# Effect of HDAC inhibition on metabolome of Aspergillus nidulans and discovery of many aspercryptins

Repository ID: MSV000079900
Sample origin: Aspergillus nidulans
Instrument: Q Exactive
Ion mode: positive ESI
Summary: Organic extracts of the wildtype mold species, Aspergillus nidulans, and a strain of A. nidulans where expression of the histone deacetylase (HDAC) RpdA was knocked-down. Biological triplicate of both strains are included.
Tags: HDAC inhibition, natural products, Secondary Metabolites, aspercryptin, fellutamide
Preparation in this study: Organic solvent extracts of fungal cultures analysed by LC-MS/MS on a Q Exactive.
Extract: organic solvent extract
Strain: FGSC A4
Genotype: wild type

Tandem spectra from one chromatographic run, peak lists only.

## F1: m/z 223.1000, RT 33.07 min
[149.0233 (100%) | 177.0546 (52%) | 200.9724 (3%)]

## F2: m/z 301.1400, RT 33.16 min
[260.0916 (100%) | 301.1410 (59%) | 283.0365 (16%) | 283.2056 (14%) | 174.0914 (8%) | 259.0839 (7%) | 265.1949 (6%) | 243.0653 (5%) | 173.1325 (4%) | 283.0598 (3%) | 258.0758 (3%) | 245.0787 (3%) | 207.0653 (3%)]

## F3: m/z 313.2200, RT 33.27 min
[91.0547 (100%) | 149.0233 (50%) | 241.1586 (35%) | 223.1481 (12%) | 189.1274 (9%) | 313.2161 (9%) | 295.2056 (7%) | 255.1743 (5%) | 92.0581 (3%)]

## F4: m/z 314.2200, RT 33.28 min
[91.0547 (100%) | 149.0234 (50%) | 241.1586 (35%) | 223.1481 (12%) | 92.0581 (11%) | 189.1274 (10%) | 242.1620 (10%) | 150.0267 (7%) | 295.2057 (7%) | 255.1743 (5%) | 224.1516 (3%) | 171.1169 (3%) | 314.2196 (3%)]

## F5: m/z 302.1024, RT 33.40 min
[260.0916 (100%) | 285.0392 (34%) | 302.1021 (26%) | 243.0652 (4%) | 261.0952 (4%)]

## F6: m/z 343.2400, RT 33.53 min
[325.0716 (100%) | 147.0917 (67%) | 324.0583 (47%) | 326.0747 (11%) | 313.0711 (9%) | 285.0393 (8%) | 314.0741 (6%) | 301.1411 (6%) | 101.0238 (5%) | 286.0427 (4%) | 161.1325 (4%) | 163.0754 (4%) | 283.1693 (4%) | 295.0813 (4%) | 343.2408 (4%) | 300.0865 (4%)]

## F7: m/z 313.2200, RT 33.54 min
[91.0547 (100%) | 149.0233 (49%) | 241.1585 (23%) | 313.2160 (8%) | 223.1480 (7%) | 189.1273 (6%) | 295.2055 (5%) | 255.1742 (4%) | 92.0580 (3%)]

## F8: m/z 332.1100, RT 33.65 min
[314.0478 (100%) | 222.0760 (20%) | 332.1120 (9%) | 315.0512 (7%)]

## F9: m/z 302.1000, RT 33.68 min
[260.0917 (100%) | 285.0393 (59%) | 302.1022 (26%) | 261.0952 (5%) | 243.0652 (4%)]

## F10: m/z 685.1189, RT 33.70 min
[337.0341 (100%) | 285.0393 (73%) | 395.0764 (23%) | 413.0867 (21%) | 383.0760 (16%) | 359.0283 (12%) | 337.0704 (9%) | 355.0808 (7%) | 338.0376 (6%) | 429.0889 (5%) | 365.0657 (5%) | 239.0951 (5%) | 325.0336 (4%) | 286.0426 (3%) | 367.0809 (3%) | 360.0290 (3%)]

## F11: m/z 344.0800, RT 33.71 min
[325.0707 (100%) | 326.0740 (31%) | 147.0917 (22%) | 285.0392 (11%) | 313.0707 (8%) | 295.0812 (7%) | 300.0865 (5%) | 235.0600 (3%)]

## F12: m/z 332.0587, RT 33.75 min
[314.0478 (100%) | 332.0584 (56%) | 222.0760 (11%) | 315.0512 (4%)]

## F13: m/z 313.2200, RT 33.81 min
[91.0547 (100%) | 149.0233 (50%) | 241.1585 (17%) | 313.2160 (8%) | 223.1480 (6%) | 189.1273 (4%) | 295.2056 (4%) | 255.1742 (3%)]

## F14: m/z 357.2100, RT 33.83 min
[249.1849 (100%) | 313.2161 (32%) | 177.0911 (29%) | 311.0549 (26%) | 250.1882 (23%) | 161.0961 (20%) | 115.0393 (14%) | 339.0498 (12%) | 297.1850 (12%) | 311.2006 (11%) | 237.1637 (10%) | 176.1198 (10%) | 338.0741 (10%) | 357.2052 (9%) | 339.1955 (6%) | 175.1119 (5%) | 159.1168 (5%) | 173.1326 (5%)]

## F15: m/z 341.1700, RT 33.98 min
[323.0547 (100%) | 281.1534 (23%) | 341.1744 (15%) | 313.0703 (12%) | 253.1584 (9%) | 323.1638 (9%) | 285.0390 (9%) | 324.0581 (8%) | 235.1479 (7%) | 311.0546 (4%) | 295.1691 (4%)]

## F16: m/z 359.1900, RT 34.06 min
[341.0652 (100%) | 323.0546 (84%) | 299.1638 (21%) | 281.1533 (21%) | 253.1584 (16%) | 341.1743 (10%) | 342.0687 (9%) | 359.1848 (9%) | 239.1428 (8%) | 324.0580 (8%) | 313.0705 (6%) | 235.1480 (5%) | 323.1636 (5%) | 91.0547 (4%) | 223.1479 (4%) | 295.1692 (4%) | 149.0233 (4%) | 285.0391 (3%)]

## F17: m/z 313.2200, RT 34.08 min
[91.0547 (100%) | 149.0233 (52%) | 241.1586 (13%) | 223.1481 (6%) | 313.2163 (4%) | 253.1587 (4%) | 92.0581 (3%) | 189.1274 (3%)]

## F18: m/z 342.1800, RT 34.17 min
[281.1534 (100%) | 323.0548 (52%) | 253.1585 (48%) | 323.1640 (40%) | 282.1569 (33%) | 235.1480 (32%) | 342.1779 (24%) | 324.0583 (19%) | 325.0707 (18%) | 295.1691 (15%) | 223.1480 (15%) | 324.1673 (14%) | 254.1619 (12%) | 301.1410 (11%) | 239.1066 (10%) | 236.1514 (10%) | 239.1429 (10%) | 251.1429 (9%)]

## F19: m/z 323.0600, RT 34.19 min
[157.0496 (100%) | 264.1508 (71%) | 263.1430 (62%) | 235.1481 (57%) | 203.0914 (36%) | 281.1534 (21%) | 305.1532 (16%) | 277.1587 (14%) | 295.0605 (11%) | 221.1318 (9%) | 295.1693 (9%) | 287.1846 (7%) | 149.0234 (6%) | 158.0530 (6%) | 281.0444 (6%) | 253.1586 (6%) | 299.0614 (5%) | 210.0762 (5%)]

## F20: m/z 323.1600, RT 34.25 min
[323.1643 (100%) | 157.0496 (15%) | 264.1508 (13%) | 263.1431 (11%) | 235.1481 (9%) | 149.0234 (6%) | 203.0914 (5%) | 281.1535 (4%) | 305.1534 (3%) | 222.0760 (3%) | 295.0598 (3%) | 277.1586 (2%) | 281.0439 (2%) | 158.0530 (2%) | 221.1327 (2%) | 295.1693 (1%) | 253.1590 (1%) | 57.0707 (1%)]

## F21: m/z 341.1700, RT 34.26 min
[281.1536 (100%) | 341.1747 (66%) | 323.0550 (42%) | 253.1587 (41%) | 323.1641 (38%) | 235.1482 (32%) | 295.1693 (15%) | 223.1482 (14%) | 239.1431 (10%) | 282.1572 (8%) | 239.1067 (8%) | 251.1431 (8%) | 277.1587 (7%) | 263.1431 (7%) | 299.1642 (6%) | 225.1639 (5%) | 313.0705 (4%) | 279.1379 (4%)]

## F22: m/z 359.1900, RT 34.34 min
[341.0656 (100%) | 323.0550 (84%) | 299.1642 (83%) | 281.1536 (78%) | 253.1587 (58%) | 341.1748 (35%) | 239.1431 (33%) | 359.1852 (30%) | 235.1481 (20%) | 323.1642 (17%) | 271.1694 (13%) | 295.1694 (13%) | 223.1482 (13%) | 239.1067 (12%) | 313.1797 (11%) | 241.1223 (11%) | 342.0691 (10%) | 195.1170 (9%)]

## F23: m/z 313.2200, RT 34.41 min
[91.0547 (100%) | 149.0233 (49%) | 241.1586 (8%) | 223.1481 (5%) | 253.1586 (4%) | 313.2166 (3%)]

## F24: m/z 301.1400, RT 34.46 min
[260.0916 (100%) | 195.1168 (68%) | 301.1410 (59%) | 241.1223 (23%) | 240.1463 (21%) | 283.2054 (16%) | 240.2321 (15%) | 282.1569 (14%) | 254.1621 (9%) | 173.1326 (9%) | 259.0839 (7%) | 265.1221 (7%) | 236.1513 (6%) | 265.1948 (6%) | 239.1429 (5%) | 196.1202 (4%) | 283.1328 (4%) | 283.0364 (4%)]

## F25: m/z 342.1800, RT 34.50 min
[281.1535 (100%) | 323.0550 (50%) | 253.1587 (47%) | 323.1641 (39%) | 235.1481 (34%) | 282.1570 (32%) | 301.1411 (24%) | 342.1781 (24%) | 324.0583 (19%) | 325.0709 (16%) | 295.1693 (15%) | 324.1675 (14%) | 223.1482 (14%) | 254.1620 (13%) | 236.1514 (10%) | 239.1066 (9%) | 251.1430 (9%) | 239.1430 (9%)]

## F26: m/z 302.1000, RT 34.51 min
[260.0917 (100%) | 285.0393 (50%) | 302.1022 (29%) | 195.1169 (15%) | 283.2056 (6%) | 241.1223 (5%) | 240.2321 (5%) | 261.0950 (4%) | 243.0650 (4%) | 196.1202 (4%) | 173.1327 (3%)]

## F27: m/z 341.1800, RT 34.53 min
[281.1536 (100%) | 323.0550 (72%) | 253.1587 (43%) | 323.1641 (35%) | 235.1481 (30%) | 295.1693 (15%) | 223.1482 (14%) | 239.1430 (9%) | 251.1429 (9%) | 313.0705 (8%) | 282.1573 (8%) | 239.1066 (8%) | 299.1643 (7%) | 263.1430 (7%) | 324.0585 (7%) | 285.0394 (6%) | 301.1412 (6%) | 277.1588 (6%)]

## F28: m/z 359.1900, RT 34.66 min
[341.0656 (100%) | 323.0549 (84%) | 299.1642 (31%) | 281.1536 (30%) | 253.1587 (22%) | 359.1853 (13%) | 341.1749 (13%) | 239.1429 (13%) | 91.0548 (12%) | 342.0690 (10%) | 149.0234 (9%) | 312.0584 (8%) | 235.1481 (8%) | 324.0586 (7%) | 323.1642 (6%) | 271.1693 (6%) | 295.1693 (6%) | 313.1799 (5%)]

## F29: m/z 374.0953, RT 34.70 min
[355.0810 (100%) | 374.0949 (43%) | 356.0844 (34%) | 327.0862 (30%) | 341.0654 (21%) | 313.0705 (21%) | 345.0967 (11%) | 328.0897 (8%) | 342.0691 (6%) | 314.0740 (5%) | 299.0549 (4%) | 327.1952 (4%) | 207.1016 (4%) | 285.0757 (3%) | 313.1797 (3%) | 271.0599 (3%) | 346.1002 (3%)]

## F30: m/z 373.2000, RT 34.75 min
[355.0810 (100%) | 327.0861 (27%) | 341.0654 (20%) | 313.0704 (19%) | 345.0967 (11%) | 356.0846 (8%) | 299.0550 (4%)]

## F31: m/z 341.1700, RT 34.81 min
[323.0548 (100%) | 281.1534 (67%) | 341.1744 (45%) | 253.1585 (27%) | 323.1639 (24%) | 235.1480 (20%) | 313.0705 (15%) | 301.1410 (13%) | 295.1691 (13%) | 223.1480 (10%) | 285.0391 (10%) | 299.1640 (9%) | 324.0583 (8%) | 239.1431 (8%) | 299.1099 (7%) | 251.1429 (6%) | 311.0549 (6%) | 239.1066 (6%)]

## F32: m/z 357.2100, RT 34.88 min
[339.0501 (100%) | 339.0855 (86%) | 311.0547 (52%) | 285.0391 (31%) | 297.0392 (27%) | 249.1848 (25%) | 340.0534 (10%) | 340.0891 (7%) | 311.2003 (6%) | 177.0910 (6%) | 250.1882 (6%) | 161.0960 (4%) | 312.0582 (4%) | 313.2159 (3%) | 115.0393 (3%) | 339.1953 (3%)]

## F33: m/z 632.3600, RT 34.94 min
[632.3662 (100%) | 203.0526 (33%) | 547.2884 (10%) | 519.2928 (9%) | 520.2969 (6%) | 451.3178 (6%) | 548.2902 (5%) | 452.3222 (4%) | 561.3245 (3%) | 89.0602 (3%) | 261.1097 (3%) | 204.0561 (3%) | 133.0860 (2%) | 244.1623 (2%) | 367.2240 (2%) | 243.1589 (2%) | 199.1329 (1%)]

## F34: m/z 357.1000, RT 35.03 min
[339.0501 (100%) | 339.0856 (82%) | 311.0548 (40%) | 285.0392 (29%) | 297.0393 (25%) | 249.1849 (14%) | 357.0963 (12%) | 340.0536 (9%) | 340.0891 (6%) | 177.0911 (4%) | 250.1882 (4%) | 312.0583 (3%)]

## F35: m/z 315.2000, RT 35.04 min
[91.0547 (100%) | 92.0581 (57%) | 149.0233 (41%) | 150.0267 (32%) | 297.1849 (20%) | 255.1742 (18%) | 213.1638 (16%) | 297.2213 (14%) | 256.1820 (7%) | 242.1619 (7%) | 211.1480 (6%) | 237.1636 (6%) | 279.2107 (5%) | 274.0710 (5%) | 241.1589 (4%) | 209.1324 (4%) | 271.2055 (3%) | 223.1481 (3%)]

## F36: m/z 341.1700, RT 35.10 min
[323.0550 (100%) | 281.1536 (54%) | 341.1745 (37%) | 323.1642 (26%) | 253.1588 (23%) | 295.1693 (23%) | 313.0708 (19%) | 235.1481 (15%) | 299.1643 (15%) | 301.1411 (14%) | 223.1481 (10%) | 221.1324 (9%) | 299.1104 (9%) | 239.1430 (9%) | 324.0586 (9%) | 285.0396 (8%) | 285.0756 (8%) | 323.2002 (8%)]

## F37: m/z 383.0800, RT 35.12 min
[337.0704 (100%) | 355.0811 (29%) | 325.0342 (24%) | 365.0656 (19%) | 311.2004 (18%) | 323.0549 (12%) | 123.1170 (12%) | 365.1720 (8%) | 313.0706 (7%) | 329.2109 (6%) | 338.0739 (6%) | 383.0757 (6%) | 187.0754 (6%) | 283.2055 (5%) | 189.0908 (5%) | 312.2036 (5%) | 347.2213 (4%) | 241.1221 (4%)]

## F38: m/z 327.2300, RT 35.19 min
[169.0495 (100%) | 109.0287 (65%) | 141.0545 (33%) | 209.0443 (25%) | 327.2315 (18%) | 98.9846 (16%) | 170.0528 (16%) | 187.0600 (9%) | 110.0320 (7%) | 174.9921 (6%) | 309.2210 (6%) | 210.0477 (5%) | 142.0579 (5%) | 187.1481 (4%) | 309.1850 (3%) | 249.0755 (3%) | 259.0598 (3%)]

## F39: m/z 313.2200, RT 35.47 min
[91.0547 (100%) | 149.0233 (50%) | 313.2159 (13%) | 239.1429 (5%) | 241.1586 (5%) | 243.0651 (4%)]

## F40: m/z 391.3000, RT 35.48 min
[149.0232 (100%) | 295.1690 (29%) | 267.1741 (17%) | 167.0338 (17%) | 71.0862 (14%) | 296.1725 (12%) | 327.1954 (10%) | 337.1795 (8%) | 355.1901 (7%) | 251.1429 (7%) | 309.1847 (7%) | 268.1776 (6%) | 285.1848 (6%) | 239.1429 (6%) | 313.1795 (5%) | 249.1636 (5%) | 173.0961 (5%) | 57.0707 (5%)]

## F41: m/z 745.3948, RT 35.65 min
[295.1690 (100%) | 267.1741 (44%) | 355.1900 (33%) | 337.1794 (32%) | 327.1952 (28%) | 313.1795 (16%) | 285.1846 (16%) | 309.1846 (15%) | 184.0733 (15%) | 249.1636 (12%) | 345.2056 (12%) | 239.1429 (10%) | 296.1723 (6%) | 253.1586 (4%) | 281.1896 (4%) | 299.2003 (3%) | 223.1481 (3%) | 239.1792 (3%)]

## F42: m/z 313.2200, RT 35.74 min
[91.0546 (100%) | 149.0232 (50%) | 239.1428 (14%) | 267.1741 (9%) | 295.1690 (7%) | 313.2158 (7%) | 253.1584 (5%) | 241.1584 (3%) | 249.1636 (3%) | 92.0580 (3%)]

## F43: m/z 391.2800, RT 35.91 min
[149.0233 (100%) | 295.1692 (52%) | 267.1743 (29%) | 296.1726 (19%) | 167.0339 (18%) | 337.1797 (15%) | 71.0863 (14%) | 327.1955 (14%) | 355.1902 (14%) | 309.1848 (11%) | 285.1849 (10%) | 268.1776 (10%) | 249.1637 (9%) | 239.1430 (9%) | 313.1797 (8%) | 338.1830 (6%) | 356.1936 (6%) | 328.1988 (5%)]

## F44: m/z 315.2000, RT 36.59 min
[91.0547 (100%) | 92.0581 (56%) | 149.0233 (42%) | 255.1742 (42%) | 315.1954 (39%) | 150.0267 (33%) | 189.0546 (27%) | 297.1850 (23%) | 211.1481 (17%) | 297.2211 (15%) | 237.1637 (8%) | 279.2107 (6%) | 269.1902 (6%) | 225.1638 (5%) | 213.1636 (5%) | 253.1586 (5%) | 183.1169 (5%) | 227.1795 (4%)]

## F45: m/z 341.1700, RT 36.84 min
[281.1534 (100%) | 253.1586 (53%) | 341.1745 (49%) | 235.1481 (25%) | 326.0419 (18%) | 323.1641 (15%) | 323.0550 (11%) | 295.1693 (10%) | 223.1481 (8%) | 219.0653 (8%) | 301.1410 (6%) | 313.0706 (6%) | 282.1570 (6%) | 225.1638 (5%) | 295.0601 (5%) | 247.0600 (4%) | 313.1798 (4%) | 263.1433 (4%)]

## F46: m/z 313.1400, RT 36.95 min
[91.0547 (100%) | 253.1586 (50%) | 149.0233 (50%) | 295.1692 (32%) | 235.1480 (32%) | 239.1429 (29%) | 281.1535 (22%) | 253.1224 (17%) | 225.1637 (7%)]

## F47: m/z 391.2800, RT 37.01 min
[295.1691 (100%) | 253.1586 (72%) | 281.1535 (71%) | 149.0233 (67%) | 285.1847 (67%) | 345.2058 (59%) | 313.1796 (51%) | 235.1480 (39%) | 296.1725 (37%) | 327.1953 (35%) | 355.1902 (29%) | 282.1569 (24%) | 286.1884 (24%) | 346.2093 (23%) | 254.1620 (21%) | 314.1831 (19%) | 323.1640 (19%) | 239.1429 (17%)]

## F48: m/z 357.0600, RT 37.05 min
[311.0548 (100%) | 249.1848 (39%) | 296.1726 (19%) | 282.1570 (16%) | 338.1830 (14%) | 236.1515 (13%) | 299.0549 (13%) | 324.1674 (13%) | 357.0605 (11%) | 254.1620 (11%) | 177.0911 (11%) | 278.1621 (9%) | 250.1882 (8%) | 161.0961 (8%) | 328.1987 (7%) | 339.0500 (6%) | 312.0580 (5%) | 115.0393 (5%)]

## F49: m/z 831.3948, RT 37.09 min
[459.2011 (100%) | 295.1691 (67%) | 441.1904 (50%) | 345.2058 (47%) | 281.1534 (41%) | 253.1586 (37%) | 313.1795 (36%) | 285.1847 (36%) | 323.1642 (28%) | 423.1801 (23%) | 223.0600 (22%) | 413.1953 (21%) | 235.1480 (19%) | 355.1899 (18%) | 341.1746 (17%) | 305.1535 (16%) | 327.1957 (15%) | 335.1494 (15%)]

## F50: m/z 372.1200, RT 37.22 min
[353.1014 (100%) | 285.0390 (72%) | 354.1048 (36%) | 311.0546 (20%) | 286.0423 (16%) | 295.1689 (10%) | 253.1584 (10%) | 281.1534 (8%) | 313.1794 (8%) | 147.0651 (7%) | 235.1479 (5%) | 129.0546 (5%) | 312.0580 (5%) | 285.1846 (4%) | 355.1898 (4%) | 372.1159 (3%) | 239.1428 (3%) | 327.1950 (3%)]

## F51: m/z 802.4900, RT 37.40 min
[413.1932 (100%) | 395.1827 (85%) | 86.0970 (12%) | 344.1815 (9%) | 326.1709 (8%) | 299.2329 (8%) | 442.2908 (7%) | 441.3066 (6%) | 213.0870 (4%) | 316.1866 (4%) | 424.2804 (4%)]

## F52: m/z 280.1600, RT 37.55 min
[149.0233 (100%) | 57.0707 (12%) | 150.0266 (12%)]

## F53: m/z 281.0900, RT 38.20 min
[258.0787 (100%) | 240.0680 (38%) | 150.0267 (32%) | 149.0234 (32%) | 253.1587 (7%) | 57.0707 (6%) | 235.1482 (4%) | 113.9640 (4%) | 235.0626 (3%)]

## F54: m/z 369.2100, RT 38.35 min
[311.0548 (100%) | 285.0392 (36%) | 299.0549 (19%) | 351.0862 (14%) | 327.0862 (13%) | 312.0582 (8%) | 309.0392 (4%) | 369.2058 (4%)]

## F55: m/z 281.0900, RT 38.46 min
[258.0787 (100%) | 240.0680 (37%) | 150.0267 (33%) | 149.0234 (32%) | 253.1586 (7%) | 57.0707 (6%) | 235.1482 (5%) | 113.9640 (3%) | 235.0626 (3%) | 58.0741 (3%)]

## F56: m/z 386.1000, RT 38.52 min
[309.0392 (100%) | 367.0811 (31%) | 310.0425 (30%) | 349.0705 (19%) | 368.0845 (11%) | 285.0393 (9%) | 267.1743 (8%) | 350.0739 (7%) | 295.1693 (5%) | 309.1846 (4%) | 327.0499 (3%)]

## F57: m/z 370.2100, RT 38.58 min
[311.0547 (100%) | 295.1690 (41%) | 285.0391 (41%) | 312.0580 (35%) | 267.1741 (23%) | 299.0548 (20%) | 296.1729 (17%) | 249.1636 (14%) | 351.0861 (13%) | 286.0426 (12%) | 327.0861 (12%) | 309.1847 (7%) | 268.1775 (7%) | 370.2092 (6%) | 300.0582 (6%) | 351.1952 (6%) | 291.1742 (6%) | 352.0896 (5%)]

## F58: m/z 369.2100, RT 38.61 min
[311.0548 (100%) | 295.1691 (39%) | 285.0392 (36%) | 267.1742 (21%) | 299.0549 (20%) | 369.2059 (16%) | 351.0862 (14%) | 249.1637 (12%) | 327.0863 (12%) | 312.0582 (10%) | 309.1848 (6%) | 351.1953 (6%) | 309.0392 (5%) | 291.1743 (5%) | 296.1749 (5%) | 337.1796 (4%) | 341.2112 (3%) | 286.0428 (3%)]

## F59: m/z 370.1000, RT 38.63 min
[311.0547 (100%) | 295.1690 (45%) | 285.0391 (38%) | 312.0580 (28%) | 267.1741 (26%) | 299.0547 (18%) | 249.1635 (15%) | 296.1730 (15%) | 351.0860 (13%) | 327.0861 (12%) | 286.0425 (9%) | 268.1775 (7%) | 351.1951 (7%) | 309.1846 (7%) | 291.1740 (6%) | 370.0999 (6%) | 309.0391 (5%) | 337.1795 (5%)]

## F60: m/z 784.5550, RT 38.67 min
[184.0733 (100%) | 310.1759 (16%) | 328.1865 (11%) | 197.0920 (7%) | 440.3477 (6%) | 299.2329 (6%) | 215.1026 (6%) | 86.0970 (6%) | 185.0767 (4%) | 439.3642 (4%)]

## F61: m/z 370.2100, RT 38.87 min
[311.0548 (100%) | 285.0392 (43%) | 312.0582 (34%) | 295.1692 (34%) | 267.1743 (19%) | 299.0549 (18%) | 296.1730 (13%) | 327.0863 (12%) | 286.0427 (12%) | 249.1637 (12%) | 351.0863 (11%) | 353.1022 (7%) | 300.0583 (6%) | 309.1849 (5%) | 370.2093 (5%) | 268.1776 (5%) | 352.0896 (5%) | 351.1954 (5%)]

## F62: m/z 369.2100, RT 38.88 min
[311.0549 (100%) | 285.0393 (36%) | 295.1693 (27%) | 299.0550 (19%) | 351.0863 (13%) | 267.1744 (13%) | 327.0865 (13%) | 369.2060 (11%) | 249.1638 (9%) | 312.0583 (8%) | 309.0394 (5%) | 351.1955 (4%) | 309.1849 (4%) | 291.1743 (3%)]

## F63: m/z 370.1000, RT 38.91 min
[311.0549 (100%) | 285.0393 (40%) | 295.1693 (31%) | 312.0583 (28%) | 299.0550 (19%) | 267.1743 (17%) | 351.0863 (13%) | 327.0864 (12%) | 249.1638 (11%) | 296.1732 (10%) | 286.0427 (9%) | 370.1005 (5%) | 309.1849 (5%) | 300.0584 (5%) | 309.0393 (5%) | 268.1777 (4%) | 352.0897 (4%) | 351.1954 (4%)]

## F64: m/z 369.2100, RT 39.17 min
[311.0548 (100%) | 285.0392 (36%) | 299.0549 (19%) | 351.0862 (14%) | 295.1691 (13%) | 327.0864 (13%) | 312.0582 (8%) | 267.1742 (8%) | 369.2056 (6%) | 309.0392 (5%) | 249.1636 (5%) | 309.1848 (3%)]

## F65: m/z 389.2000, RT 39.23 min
[283.1691 (100%) | 265.1586 (63%) | 209.1325 (30%) | 325.1797 (28%) | 343.1903 (27%) | 297.1851 (27%) | 345.2060 (21%) | 268.1777 (17%) | 105.0703 (17%) | 237.1638 (12%) | 285.1847 (11%) | 296.1726 (10%) | 327.1953 (10%) | 371.1856 (10%) | 237.1121 (9%) | 147.0652 (9%) | 310.1880 (9%) | 295.1692 (8%)]

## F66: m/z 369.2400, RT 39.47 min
[311.0548 (100%) | 285.0393 (37%) | 299.0550 (19%) | 351.0862 (13%) | 327.0863 (13%) | 312.0582 (10%) | 309.0393 (4%) | 295.1693 (3%) | 286.0427 (3%)]

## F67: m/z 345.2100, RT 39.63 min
[285.1847 (100%) | 253.1586 (31%) | 209.1324 (26%) | 327.1953 (26%) | 345.2059 (24%) | 225.1636 (15%) | 271.1691 (12%) | 211.1481 (11%) | 299.2005 (10%) | 313.1795 (10%) | 223.1481 (7%) | 286.1886 (7%) | 295.1691 (7%) | 283.1693 (6%) | 235.1482 (6%) | 309.1848 (6%) | 267.1742 (6%) | 239.1793 (4%)]

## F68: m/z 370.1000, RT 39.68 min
[311.0548 (100%) | 285.0392 (38%) | 312.0582 (28%) | 309.2212 (20%) | 299.0549 (18%) | 327.0864 (12%) | 351.0862 (12%) | 327.2317 (10%) | 286.0427 (9%) | 281.2263 (7%) | 310.2246 (6%) | 225.1638 (6%) | 370.1003 (5%) | 291.2107 (5%) | 187.1481 (5%) | 300.0583 (5%) | 352.0895 (4%) | 295.1693 (4%)]

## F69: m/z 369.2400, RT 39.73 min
[311.0548 (100%) | 285.0393 (37%) | 309.2213 (23%) | 299.0549 (20%) | 351.0863 (13%) | 327.0867 (12%) | 327.2318 (12%) | 312.0583 (10%) | 369.2426 (10%) | 281.2263 (8%) | 225.1638 (6%) | 291.2107 (6%) | 187.1483 (5%) | 295.1692 (4%) | 309.0391 (4%) | 286.0427 (4%) | 267.1743 (3%)]

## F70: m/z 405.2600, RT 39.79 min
[299.2005 (100%) | 327.1954 (99%) | 341.2110 (78%) | 309.1848 (57%) | 327.2315 (50%) | 309.2212 (48%) | 301.2162 (40%) | 267.1743 (38%) | 343.2266 (37%) | 211.1481 (29%) | 285.1849 (28%) | 345.2063 (19%) | 359.2214 (19%) | 329.2110 (18%) | 373.2009 (18%) | 225.1637 (18%) | 239.1794 (18%) | 311.2003 (16%)]

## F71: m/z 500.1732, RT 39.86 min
[401.1408 (100%) | 477.1569 (55%) | 445.1306 (39%) | 415.1202 (33%) | 463.1411 (26%) | 415.1564 (22%) | 459.1475 (19%) | 399.1252 (16%) | 381.1142 (12%) | 383.1298 (10%) | 431.1512 (10%) | 413.1404 (9%) | 357.1144 (8%) | 431.1152 (7%) | 433.1664 (7%) | 114.0916 (7%) | 179.1177 (7%) | 339.1042 (6%)]

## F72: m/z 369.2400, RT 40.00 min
[311.0547 (100%) | 285.0391 (36%) | 309.2210 (24%) | 299.0547 (20%) | 327.2314 (14%) | 351.0859 (13%) | 327.0867 (12%) | 369.2429 (10%) | 295.1690 (9%) | 312.0580 (9%) | 281.2262 (8%) | 267.1741 (7%) | 225.1636 (7%) | 291.2105 (6%) | 187.1481 (6%) | 249.1636 (4%) | 309.0390 (4%) | 253.1949 (3%)]

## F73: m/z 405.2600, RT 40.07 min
[299.2004 (100%) | 327.1953 (96%) | 341.2110 (74%) | 309.1848 (54%) | 301.2161 (38%) | 267.1743 (38%) | 343.2266 (37%) | 327.2313 (33%) | 309.2211 (30%) | 285.1848 (27%) | 211.1481 (25%) | 345.2061 (20%) | 311.2004 (18%) | 329.2110 (17%) | 269.1899 (17%) | 359.2215 (16%) | 373.2010 (16%) | 239.1794 (16%)]

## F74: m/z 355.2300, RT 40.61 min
[295.1690 (100%) | 267.1741 (44%) | 283.0598 (44%) | 295.2050 (28%) | 337.1795 (27%) | 355.2255 (27%) | 249.1637 (24%) | 300.0864 (23%) | 225.1273 (13%) | 309.1846 (12%) | 239.1429 (12%) | 296.1751 (12%) | 267.2106 (11%) | 239.1792 (8%) | 249.1839 (8%) | 313.2159 (7%) | 223.1480 (7%) | 253.1586 (7%)]
